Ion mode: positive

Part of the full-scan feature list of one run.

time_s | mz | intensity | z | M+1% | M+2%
145 | 590.051 | 5.2e3 | - | - | -
145 | 550.540 | 4.2e3 | 2 | 35 | -
145 | 360.932 | 3.7e3 | - | - | -
145 | 550.290 | 3.6e3 | 2 | 56 | -
145 | 390.183 | 6.6e3 | - | - | -
145 | 269.160 | 4.6e3 | - | - | -
145 | 132.101 | 4.6e3 | - | - | -
145 | 129.978 | 4.1e3 | - | - | -
145 | 368.228 | 4.0e3 | - | - | -
145 | 622.317 | 3.7e3 | 2 | 43 | -
145 | 362.190 | 4.6e3 | - | - | -
146 | 378.628 | 5.6e3 | - | - | -
146 | 718.308 | 5.5e3 | - | - | -
146 | 218.974 | 4.4e3 | - | - | -
146 | 487.506 | 4.0e3 | - | - | -
146 | 352.149 | 3.7e3 | - | - | -
146 | 547.621 | 7.7e3 | 3 | 85 | -
146 | 429.721 | 5.9e3 | - | - | -
146 | 487.259 | 4.6e3 | 2 | 52 | -
146 | 283.175 | 1.7e4 | - | - | -
146 | 572.625 | 6.4e3 | 3 | 71 | -
146 | 429.471 | 6.1e3 | 2 | 54 | -
146 | 420.539 | 6.0e3 | 3 | 71 | -
147 | 218.151 | 7.1e3 | - | - | -
147 | 362.638 | 4.7e3 | - | - | -
147 | 220.132 | 3.0e4 | - | - | -
147 | 155.155 | 9.9e3 | 1 | 14 | -
147 | 236.073 | 4.9e3 | - | - | -
147 | 316.212 | 1.6e4 | 1 | 18 | -
147 | 231.907 | 5.5e3 | - | - | -
147 | 126.997 | 4.8e3 | - | - | -
148 | 257.979 | 6.1e3 | - | - | -
148 | 147.036 | 3.7e3 | - | - | -
148 | 506.768 | 3.7e3 | - | - | -
148 | 435.209 | 3.7e3 | - | - | -
149 | 470.722 | 9.6e3 | - | - | -
149 | 326.804 | 4.6e3 | - | - | -
149 | 461.250 | 4.6e3 | 3 | 65 | -
149 | 218.974 | 4.5e3 | - | - | -
149 | 458.557 | 4.0e3 | - | - | -
149 | 463.552 | 4.0e3 | - | - | -
149 | 534.744 | 7.4e3 | 2 | 57 | -
149 | 118.122 | 6.0e3 | - | - | -
149 | 301.119 | 5.6e3 | - | - | -
149 | 384.772 | 1.3e4 | 2 | 44 | -
149 | 662.918 | 5.7e3 | - | - | -
149 | 773.404 | 5.4e3 | - | - | -
149 | 663.206 | 5.0e3 | - | - | -
149 | 681.351 | 4.9e3 | - | - | -
149 | 773.229 | 4.1e3 | 3 | 130 | -
149 | 477.563 | 3.8e3 | - | - | -
150 | 174.022 | 7.0e3 | - | - | -
150 | 218.977 | 4.6e3 | - | - | -
150 | 580.302 | 4.0e3 | 2 | 47 | -
150 | 712.370 | 3.9e3 | 1 | 27 | -
150 | 663.343 | 3.8e3 | - | - | -
150 | 268.660 | 4.9e3 | - | - | -
150 | 222.150 | 4.3e3 | - | - | -
150 | 520.246 | 4.2e3 | - | - | -
150 | 344.181 | 4.1e3 | - | - | -
150 | 257.184 | 4.0e3 | - | - | -
151 | 88.953 | 2.5e4 | - | - | -
151 | 316.054 | 2.2e4 | - | - | -
151 | 198.940 | 1.9e4 | - | - | -
151 | 188.919 | 1.4e4 | - | - | -
151 | 318.879 | 1.3e4 | - | - | -
151 | 231.907 | 9.5e3 | - | - | -
151 | 100.112 | 9.5e3 | - | - | -
151 | 120.080 | 8.1e3 | - | - | -
151 | 280.097 | 6.5e3 | - | - | -
151 | 229.144 | 4.9e3 | - | - | -
151 | 77.038 | 4.8e3 | - | - | -
151 | 585.374 | 1.1e4 | - | - | -
151 | 272.933 | 8.6e3 | - | - | -
151 | 239.966 | 7.2e3 | - | - | -
151 | 540.781 | 6.5e3 | - | - | -
151 | 540.528 | 5.9e3 | 2 | 81 | -
151 | 364.185 | 3.7e3 | - | - | -
152 | 236.070 | 4.6e3 | - | - | -
152 | 432.822 | 4.0e3 | - | - | -
152 | 255.945 | 1.5e4 | - | - | -
152 | 523.234 | 1.4e4 | 1 | 13 | -
152 | 392.679 | 1.2e4 | 2 | 41 | -
152 | 765.373 | 1.2e4 | 2 | 87 | -
152 | 392.926 | 1.1e4 | - | - | -
152 | 535.882 | 3.8e3 | 3 | 66 | -
152 | 295.128 | 1.4e4 | 1 | 15 | -
152 | 195.088 | 8.3e3 | - | - | -
153 | 396.871 | 7.2e3 | 3 | 51 | -
153 | 130.158 | 9.9e3 | - | - | -
153 | 327.200 | 2.5e4 | 1 | 15 | -
153 | 344.227 | 1.8e4 | 1 | 13 | -
153 | 257.979 | 5.3e3 | - | - | -
153 | 365.154 | 4.3e3 | - | - | -
154 | 500.263 | 1.4e4 | 3 | 54 | -
154 | 600.313 | 1.2e4 | - | - | -
154 | 600.112 | 1.2e4 | - | - | -
154 | 139.018 | 9.5e3 | - | - | -
154 | 500.097 | 9.1e3 | 3 | 134 | -
154 | 599.913 | 8.7e3 | - | - | -
154 | 600.516 | 7.1e3 | - | - | -
154 | 236.999 | 5.0e3 | - | - | -
154 | 396.174 | 3.8e3 | - | - | -
154 | 421.990 | 6.4e3 | 2 | 39 | -
154 | 422.245 | 5.1e3 | - | - | -
155 | 547.759 | 6.2e3 | 2 | 71 | -
155 | 622.708 | 3.6e3 | - | - | -
155 | 711.519 | 3.6e3 | - | - | -
156 | 583.284 | 7.3e3 | - | - | -
156 | 776.890 | 2.8e4 | 3 | 121 | -
156 | 627.996 | 1.4e4 | - | - | -
156 | 246.170 | 1.4e4 | - | - | -
156 | 538.573 | 7.3e3 | - | - | -
156 | 628.332 | 7.2e3 | - | - | -
156 | 928.874 | 4.5e3 | - | - | -
156 | 993.705 | 3.1e4 | - | - | -
156 | 578.804 | 2.9e4 | - | - | -
156 | 925.279 | 2.9e4 | - | - | -
156 | 666.193 | 2.6e4 | - | - | -
156 | 798.401 | 2.5e4 | 3 | 74 | -
156 | 924.275 | 2.3e4 | - | - | -
156 | 932.266 | 2.3e4 | - | - | -
156 | 932.467 | 2.1e4 | - | - | -
156 | 594.062 | 2.0e4 | - | - | -
156 | 798.230 | 2.0e4 | 3 | 119 | -
156 | 666.055 | 1.8e4 | - | - | -
156 | 932.067 | 1.7e4 | - | - | -
156 | 594.815 | 1.7e4 | - | - | -
156 | 666.481 | 1.7e4 | - | - | -
156 | 684.634 | 1.6e4 | - | - | -
156 | 621.073 | 1.6e4 | - | - | -
156 | 684.490 | 1.5e4 | - | - | -
156 | 994.106 | 1.5e4 | - | - | -
156 | 627.833 | 1.4e4 | 3 | 74 | -
156 | 932.668 | 1.4e4 | - | - | -
156 | 958.077 | 1.4e4 | - | - | -
156 | 695.359 | 1.4e4 | - | - | -
156 | 684.349 | 1.3e4 | - | - | -
156 | 695.216 | 1.3e4 | - | - | -
156 | 621.828 | 1.3e4 | - | - | -
156 | 578.932 | 1.3e4 | - | - | -
156 | 949.885 | 1.3e4 | - | - | -
156 | 776.723 | 1.2e4 | 1 | 73 | -
156 | 783.395 | 1.1e4 | - | - | -
156 | 684.775 | 1.0e4 | - | - | -
156 | 699.647 | 9.7e3 | - | - | -
156 | 695.504 | 9.7e3 | - | - | -
156 | 666.626 | 9.3e3 | - | - | -
156 | 753.395 | 9.0e3 | - | - | -
156 | 993.099 | 8.9e3 | - | - | -
156 | 538.282 | 8.7e3 | - | - | -
156 | 783.552 | 8.5e3 | - | - | -
156 | 939.662 | 8.4e3 | - | - | -
156 | 932.865 | 8.3e3 | - | - | -
156 | 811.081 | 8.1e3 | - | - | -
156 | 939.860 | 8.0e3 | - | - | -
156 | 798.073 | 7.8e3 | - | - | -
156 | 562.555 | 7.7e3 | - | - | -
156 | 774.730 | 7.6e3 | - | - | -
156 | 834.082 | 7.4e3 | - | - | -
156 | 699.506 | 7.3e3 | - | - | -
156 | 940.058 | 6.8e3 | - | - | -
156 | 713.367 | 6.8e3 | - | - | -
156 | 774.228 | 6.7e3 | 3 | 135 | -
156 | 823.257 | 6.3e3 | - | - | -
156 | 958.479 | 6.3e3 | - | - | -
156 | 818.587 | 6.1e3 | - | - | -
156 | 684.203 | 6.1e3 | - | - | -
156 | 795.738 | 6.1e3 | 3 | 84 | -
156 | 929.070 | 6.0e3 | - | - | -
156 | 711.942 | 5.7e3 | - | - | -
156 | 694.785 | 5.6e3 | - | - | -
156 | 658.836 | 5.6e3 | 2 | 73 | -
156 | 753.598 | 5.5e3 | - | - | -
156 | 783.709 | 5.4e3 | - | - | -
156 | 804.563 | 5.3e3 | 3 | 129 | -
156 | 668.487 | 5.3e3 | - | - | -
156 | 712.086 | 5.2e3 | - | - | -
156 | 551.292 | 5.2e3 | 3 | 67 | -
156 | 707.651 | 5.1e3 | - | - | -
156 | 957.479 | 5.0e3 | - | - | -
156 | 825.592 | 4.8e3 | - | - | -
156 | 936.864 | 4.8e3 | - | - | -
156 | 745.655 | 4.6e3 | - | - | -
156 | 841.076 | 4.6e3 | - | - | -
156 | 752.993 | 4.5e3 | - | - | -
156 | 954.478 | 4.5e3 | - | - | -
156 | 965.479 | 4.5e3 | - | - | -
156 | 608.565 | 4.5e3 | - | - | -
156 | 940.258 | 4.4e3 | - | - | -
156 | 936.657 | 4.3e3 | - | - | -
156 | 816.426 | 4.2e3 | - | - | -
156 | 514.273 | 4.1e3 | - | - | -
156 | 779.726 | 4.1e3 | - | - | -
156 | 703.507 | 3.9e3 | - | - | -
156 | 929.674 | 3.8e3 | - | - | -
156 | 456.235 | 3.8e3 | - | - | -
156 | 821.087 | 3.7e3 | - | - | -
156 | 950.087 | 3.2e4 | 1 | 27 | -
156 | 671.351 | 3.2e4 | - | - | -
